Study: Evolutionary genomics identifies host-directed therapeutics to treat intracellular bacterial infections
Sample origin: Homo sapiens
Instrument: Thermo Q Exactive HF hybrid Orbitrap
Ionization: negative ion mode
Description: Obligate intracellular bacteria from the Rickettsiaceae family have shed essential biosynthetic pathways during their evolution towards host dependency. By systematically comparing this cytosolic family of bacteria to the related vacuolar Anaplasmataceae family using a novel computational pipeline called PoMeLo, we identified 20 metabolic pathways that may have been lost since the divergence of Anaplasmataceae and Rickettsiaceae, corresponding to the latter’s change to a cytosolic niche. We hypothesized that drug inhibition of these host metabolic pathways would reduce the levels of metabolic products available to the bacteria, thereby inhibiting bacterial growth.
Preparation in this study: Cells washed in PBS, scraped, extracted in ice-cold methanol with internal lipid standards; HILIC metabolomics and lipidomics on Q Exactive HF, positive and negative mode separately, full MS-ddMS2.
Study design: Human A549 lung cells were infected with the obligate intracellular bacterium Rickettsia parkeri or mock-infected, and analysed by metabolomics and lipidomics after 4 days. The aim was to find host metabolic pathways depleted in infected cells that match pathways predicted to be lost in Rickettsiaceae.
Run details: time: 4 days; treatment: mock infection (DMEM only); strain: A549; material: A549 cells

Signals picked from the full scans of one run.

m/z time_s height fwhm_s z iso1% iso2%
145.942 61 9.4e5 1 - - -
144.943 61 3.7e5 3 - - -
335.862 61 2.4e5 1 - - -
179.903 61 1.4e5 1 - - -
101.952 61 1.3e5 1 - - -
408.789 61 1.0e5 1 - - -
210.059 61 1.0e5 1 - - -
190.918 61 1.0e5 1 - - -
82.954 61 9.0e5 1 - - -
215.868 61 5.8e5 1 - - -
84.951 61 3.5e5 1 - - -
207.931 61 3.1e5 1 - - -
196.894 61 2.0e5 1 - - -
78.959 61 1.6e5 1 - - -
174.956 61 1.4e5 1 - - -
336.859 62 6.3e5 2 1 11 -
326.830 62 2.1e5 2 - - -
316.801 62 1.1e5 2 - - -
126.881 62 1.3e6 2 - - -
128.878 62 8.3e5 2 - - -
123.902 62 6.6e5 1 - - -
136.910 62 6.6e5 3 - - -
163.908 62 5.0e5 1 - - -
125.900 62 3.1e5 1 - - -
66.010 62 3.0e5 1 - - -
165.906 62 2.8e5 1 - - -
98.949 62 2.2e5 1 - - -
174.865 62 1.9e5 2 - - -
138.907 62 1.7e5 4 - - -
92.920 62 1.6e5 4 - - -
321.872 62 1.6e5 3 - - -
493.820 62 1.2e5 2 - - -
130.875 62 1.0e5 3 - - -
92.928 62 1.3e6 2 - - -
232.932 62 1.3e6 2 1 17 -
180.973 62 1.1e6 2 - - -
258.916 62 9.9e5 3 - - -
221.903 62 9.9e5 3 - - -
248.961 62 9.6e5 1 - - -
104.954 62 9.0e5 2 - - -
94.925 62 8.5e5 2 - - -
289.890 62 7.0e5 2 - - -
229.937 62 6.4e5 2 - - -
203.937 62 6.2e5 1 - - -
390.870 62 6.2e5 3 1 22 -
138.860 62 5.4e5 1 - - -
182.897 62 4.7e5 4 - - -
326.903 62 4.6e5 2 - - -
238.932 62 4.3e5 1 - - -
339.912 62 4.0e5 1 - - -
223.900 62 3.7e5 1 - - -
316.948 62 3.5e5 1 - - -
233.930 62 3.1e5 4 - - -
367.907 62 3.1e5 1 - - -
306.919 62 3.0e5 1 - - -
223.798 62 2.6e5 1 - - -
357.878 62 2.3e5 1 - - -
430.863 62 2.2e5 3 - - -
186.934 62 2.1e5 2 - - -
128.960 62 2.1e5 5 - - -
316.875 62 2.1e5 3 - - -
349.867 62 2.0e5 5 - - -
248.887 62 2.0e5 3 - - -
291.888 62 1.8e5 1 - - -
329.883 62 1.8e5 1 - - -
412.852 62 1.8e5 2 - - -
188.942 62 1.7e5 2 - - -
384.861 62 1.7e5 3 - - -
360.881 62 1.7e5 3 - - -
296.890 62 1.7e5 1 - - -
177.913 62 1.6e5 4 - - -
170.024 62 1.5e5 1 - - -
228.903 62 1.5e5 1 - - -
352.847 62 1.4e5 1 - - -
417.855 62 1.4e5 2 - - -
435.894 62 1.4e5 1 - - -
99.926 62 1.4e5 10 - - -
260.916 62 1.4e5 2 - - -
157.931 62 1.3e5 2 - - -
114.990 62 1.2e5 3 - - -
297.925 62 1.2e5 1 - - -
347.849 62 1.1e5 1 - - -
240.929 62 1.1e5 1 - - -
344.865 62 1.1e5 1 - - -
308.916 62 1.1e5 2 - - -
408.881 62 1.0e5 3 - - -
521.814 62 9.8e4 2 - - -
374.907 62 9.8e4 1 - - -
152.035 63 1.1e6 1 - - -
197.020 63 5.7e5 1 - - -
307.195 63 2.1e5 1 - - -
394.891 63 2.1e5 3 - - -
327.145 63 1.5e5 1 - - -
384.936 63 1.4e5 1 - - -
321.211 63 1.4e5 1 - - -
119.947 63 1.3e5 4 - - -
187.007 63 1.2e5 2 - - -
129.976 63 1.1e5 3 - - -
227.165 63 1.0e5 1 - - -
337.206 63 5.2e5 2 - - -
361.166 63 2.8e5 2 - - -
199.134 63 2.7e5 3 1 15 -
151.040 63 2.5e5 2 - - -
68.014 63 1.7e5 6 - - -
351.138 63 1.2e5 2 - - -
281.116 63 1.1e5 3 - - -
80.975 64 6.7e5 80 - - -
109.041 64 4.7e5 3 - - -
172.991 64 3.6e5 2 - - -
82.972 64 2.8e5 17 - - -
136.052 64 2.7e5 2 - - -
171.981 64 1.2e5 2 - - -
337.239 64 1.1e5 2 - - -
122.036 64 3.9e5 2 - - -
279.164 64 3.0e5 2 - - -
161.842 64 2.0e5 3 - - -
140.986 64 1.9e5 13 - - -
95.025 64 1.8e5 4 - - -
160.806 64 1.2e5 3 - - -
253.145 64 5.5e5 3 1 13 -
205.840 64 5.2e5 3 - - -
207.837 64 4.9e5 3 - - -
180.067 64 3.7e5 2 - - -
144.045 64 3.5e5 2 - - -
106.041 64 2.3e5 2 - - -
148.071 64 1.8e5 2 - - -
209.834 64 1.6e5 3 - - -
185.051 64 1.3e5 2 - - -
209.154 64 1.2e5 2 - - -
155.874 65 1.2e6 2 - - -
157.872 65 6.4e5 2 - - -
277.145 65 5.7e5 2 - - -
323.107 65 3.9e5 2 - - -
185.045 65 1.7e5 2 - - -
377.162 65 1.4e5 2 - - -
154.015 65 1.2e5 2 - - -
127.040 65 1.2e5 4 - - -
249.150 65 1.1e5 3 - - -
333.136 65 8.8e5 2 - - -
130.992 65 2.7e5 8 - - -
325.184 65 2.5e5 2 1 27 -
193.087 65 2.1e5 3 - - -
66.287 65 1.9e5 2 - - -
215.129 65 1.9e5 2 - - -
411.078 65 1.8e5 2 - - -
211.134 65 1.6e5 3 - - -
92.025 65 1.6e5 3 - - -
401.123 65 1.5e5 1 - - -
269.212 65 1.4e5 3 - - -
241.144 65 1.1e5 3 - - -
185.118 65 1.0e5 6 - - -
278.828 66 8.4e5 2 - - -
222.811 66 6.9e5 2 - - -
187.842 66 6.7e5 3 - - -
280.825 66 5.7e5 2 - - -
301.835 66 5.3e5 1 - - -
228.846 66 4.7e5 2 - - -
181.853 66 4.0e5 3 - - -
193.877 66 3.8e5 2 - - -
216.883 66 3.7e5 2 - - -
135.045 66 3.6e5 3 - - -
245.817 66 3.2e5 1 - - -
381.232 66 3.2e5 2 - - -
230.843 66 2.9e5 3 - - -
204.859 66 2.9e5 1 - - -
203.906 66 2.9e5 2 - - -
210.867 66 2.7e5 2 - - -
186.904 66 2.0e5 2 - - -
182.874 66 1.9e5 2 - - -
184.848 66 1.4e5 2 - - -
216.822 66 1.4e5 3 - - -
195.874 66 1.2e5 2 - - -
273.134 66 9.2e5 2 1 11 -
329.152 66 4.5e5 2 - - -
352.159 66 3.5e5 2 - - -
523.263 66 2.2e5 2 - - -
236.105 66 2.1e5 2 - - -
361.163 66 2.1e5 2 - - -
215.092 66 1.9e5 2 - - -
221.155 66 1.7e5 2 - - -
116.326 66 1.3e5 2 - - -
282.822 66 1.2e5 3 - - -
121.913 66 1.1e5 3 - - -
186.845 66 1.1e5 2 - - -
257.140 66 1.0e5 2 - - -
533.292 67 6.0e5 2 1 29 -
282.098 67 4.6e5 2 - - -
311.169 67 3.8e5 4 1 21 9
197.118 67 2.9e5 2 - - -
228.070 67 2.7e5 17 1 15 -
291.008 67 2.1e5 15 - - -
227.129 67 1.8e5 5 - - -
101.024 67 1.8e5 17 - - -
263.105 67 1.6e5 2 - - -
331.150 67 1.2e5 2 - - -
111.020 67 1.2e5 17 - - -
341.004 67 1.1e5 15 - - -
407.169 67 1.1e5 2 - - -
103.040 67 1.1e5 16 - - -
289.129 67 1.1e5 3 - - -
209.118 67 1.0e5 3 - - -
155.874 68 9.3e5 3 - - -
157.872 68 6.2e5 3 - - -
171.103 68 3.9e5 4 - - -
159.869 68 1.3e5 3 - - -
229.181 68 1.0e5 3 - - -
373.010 68 1.0e5 15 - - -
299.259 68 1.3e6 2 1 19 -
375.242 68 7.8e5 2 1 23 29
211.098 68 2.6e5 3 - - -
239.129 68 1.8e5 3 - - -
183.103 68 1.5e5 4 - - -
213.113 68 1.5e5 5 - - -
257.103 68 1.1e5 3 - - -
313.239 68 1.1e5 3 - - -
407.253 68 1.1e5 2 - - -
453.259 68 1.0e5 2 - - -
107.025 68 1.0e5 2 - - -
426.968 68 2.4e5 2 - - -
194.989 68 2.4e5 12 - - -
127.015 68 2.3e5 2 - - -
241.011 68 2.2e5 12 - - -
305.179 68 2.0e5 2 - - -
91.020 68 1.5e5 4 - - -
402.261 68 1.5e5 2 - - -
113.009 68 1.1e5 4 - - -
345.147 68 1.0e5 3 - - -
333.220 68 1.0e5 2 - - -
229.144 69 3.4e5 2 - - -
187.134 69 3.1e5 3 - - -
285.243 69 2.4e5 3 - - -
213.015 69 2.0e5 2 - - -
227.093 69 1.2e5 3 - - -
127.113 69 1.1e5 2 - - -
339.215 69 6.8e5 2 1 18 -
307.205 69 5.7e5 2 1 16 34
329.187 69 2.5e5 2 - - -
396.093 69 1.8e5 2 - - -
425.258 69 1.6e5 2 - - -
432.070 69 1.5e5 2 - - -
317.233 69 1.4e5 2 - - -
67.807 69 1.3e5 2 - - -
434.066 69 1.3e5 2 - - -
417.158 69 1.1e5 2 - - -
397.100 69 1.1e5 2 - - -
412.156 69 1.1e5 2 - - -
125.097 69 1.0e5 3 - - -
407.203 69 9.8e4 2 - - -
351.218 70 5.2e5 2 - - -
269.212 70 2.5e5 3 - - -
215.165 70 2.3e5 3 - - -
149.024 70 1.4e5 2 - - -
387.194 70 1.2e5 2 - - -
173.118 70 8.3e5 2 - - -
311.186 70 7.6e5 2 1 18 -
199.098 70 6.0e5 3 1 13 -
197.082 70 3.9e5 3 - - -
163.040 70 2.8e5 2 - - -
201.150 70 2.2e5 3 - - -
169.087 70 1.8e5 8 - - -
257.212 70 1.7e5 2 - - -
289.069 70 1.4e5 2 - - -
160.987 70 1.4e5 2 - - -
106.041 70 1.1e5 2 - - -
182.009 70 1.1e6 2 1 8 -
273.134 70 2.7e5 2 - - -
243.197 70 2.0e5 2 - - -
259.119 70 1.9e5 3 - - -
255.087 70 1.4e5 2 - - -
371.060 70 1.2e5 2 - - -
215.868 71 2.7e5 9 - - -
285.207 71 2.5e5 3 - - -
136.040 71 1.5e5 3 - - -
108.045 71 1.3e5 3 - - -
397.227 71 5.8e5 2 1 21 -
136.863 71 2.6e5 9 - - -
479.284 71 2.1e5 3 1 25 -
326.903 71 1.7e5 9 - - -
143.071 71 1.2e5 9 - - -
98.025 71 1.2e5 3 - - -
179.087 71 1.2e5 2 - - -
211.134 71 1.0e5 3 - - -
247.001 71 1.0e5 15 - - -
132.868 72 8.9e5 9 - - -
134.865 72 6.6e5 8 - - -
102.957 72 6.4e5 9 - - -
173.082 72 2.9e5 2 - - -
329.270 72 1.7e5 2 - - -
254.031 72 1.5e5 2 - - -
215.129 72 1.1e5 2 - - -
185.082 72 9.4e5 4 1 9 -
271.192 72 2.9e5 2 - - -
231.087 72 2.7e5 3 - - -
193.087 72 2.1e5 3 - - -
128.878 72 1.9e5 10 - - -
141.056 72 1.7e5 3 - - -
221.059 72 1.2e5 2 - - -
61.988 73 1.3e6 17 - - -
195.139 73 4.8e5 2 - - -
90.988 73 2.1e5 3 - - -
112.964 73 1.4e5 3 - - -
155.071 73 1.4e5 3 - - -
159.007 73 1.2e5 7 - - -
198.023 73 1.2e5 2 - - -
160.804 73 1.2e5 10 - - -
162.802 73 1.0e5 2 - - -
164.900 73 2.9e5 2 - - -
167.002 73 2.7e5 2 - - -
270.026 73 6.7e5 2 1 10 -
252.073 73 6.4e5 2 1 11 -
129.056 73 4.1e5 6 - - -
257.176 73 3.3e5 2 - - -
343.213 73 2.5e5 2 - - -
257.140 73 2.0e5 3 - - -
122.025 73 1.0e5 16 - - -
353.216 73 1.0e5 3 - - -
225.017 74 8.6e5 2 - - -
127.076 74 4.4e5 3 - - -
441.253 74 2.5e5 2 - - -
146.987 74 2.2e5 2 - - -
253.145 74 1.8e5 2 - - -
217.865 74 1.7e5 8 - - -
214.988 74 1.5e5 2 - - -
201.077 74 1.1e5 2 - - -
112.040 74 1.0e5 2 - - -
241.107 74 9.8e4 5 - - -
187.134 74 4.9e5 4 1 9 -
158.847 74 4.2e5 12 - - -
144.923 74 3.7e5 20 - - -
148.965 74 1.8e5 3 - - -
85.029 74 1.3e5 2 - - -
231.124 74 1.2e5 2 - - -
165.056 74 1.1e5 2 - - -
261.892 74 1.1e5 8 - - -
158.082 74 1.0e5 5 - - -
299.866 74 1.0e5 14 - - -
279.127 74 9.9e4 2 - - -
185.051 75 4.5e5 2 - - -
259.816 75 4.5e5 11 - - -
407.188 75 3.0e5 3 1 20 -
329.197 75 2.4e5 2 - - -
397.159 75 1.7e5 2 - - -
270.207 75 1.4e5 2 - - -
219.845 75 1.3e5 7 - - -
265.851 75 1.3e5 8 - - -
297.869 75 1.1e5 7 - - -
193.051 75 1.1e5 2 - - -
485.130 75 1.1e5 3 - - -
265.142 75 1.0e5 2 - - -
257.819 75 1.3e6 11 - - -
187.097 75 3.3e5 4 - - -
169.051 75 3.2e5 3 - - -
183.066 75 3.2e5 4 - - -
125.061 75 2.8e5 2 - - -
166.833 75 2.2e5 10 - - -
91.019 75 2.1e5 9 - - -
273.135 75 1.4e5 4 - - -
159.066 75 1.4e5 3 - - -
179.840 75 1.1e5 9 - - -
256.822 75 9.8e4 11 - - -
159.103 76 1.0e6 3 1 8 -
145.087 76 8.9e5 2 - - -
187.861 76 7.0e5 12 - - -
189.858 76 4.6e5 12 - - -
100.934 76 4.3e5 20 - - -
385.253 76 3.2e5 2 - - -
235.926 76 3.2e5 15 - - -
181.018 76 2.3e5 3 - - -
127.001 76 1.4e5 11 - - -
188.998 76 1.2e5 4 - - -
276.992 76 1.2e5 16 - - -
181.838 76 1.0e5 14 - - -
393.172 76 5.1e5 3 1 19 -
315.181 76 3.8e5 2 1 18 -
471.115 76 2.0e5 3 - - -
273.967 76 1.7e5 2 - - -
308.998 76 1.5e5 16 - - -
273.017 76 1.3e5 15 - - -
127.040 76 1.1e5 3 - - -
287.747 76 1.2e6 2 - - -
289.744 76 1.1e6 2 - - -
318.737 76 9.9e5 2 - - -
284.223 76 8.3e5 2 1 15 -
126.878 76 4.9e5 2 - - -
126.931 76 4.2e5 2 - - -
183.139 76 3.4e5 2 - - -
92.996 76 3.2e5 2 - - -
291.741 76 3.1e5 2 - - -
115.015 76 2.4e5 2 - - -
383.143 76 2.2e5 2 - - -
81.297 76 1.8e5 3 - - -
173.926 76 1.5e5 12 - - -
323.014 76 1.3e5 15 - - -
81.298 76 1.3e5 3 - - -
355.004 76 1.3e5 2 - - -
183.103 76 9.7e4 2 - - -
229.144 77 7.3e5 2 1 19 -
115.921 77 5.7e5 16 - - -
227.129 77 5.2e5 2 - - -
176.998 77 3.0e5 3 - - -
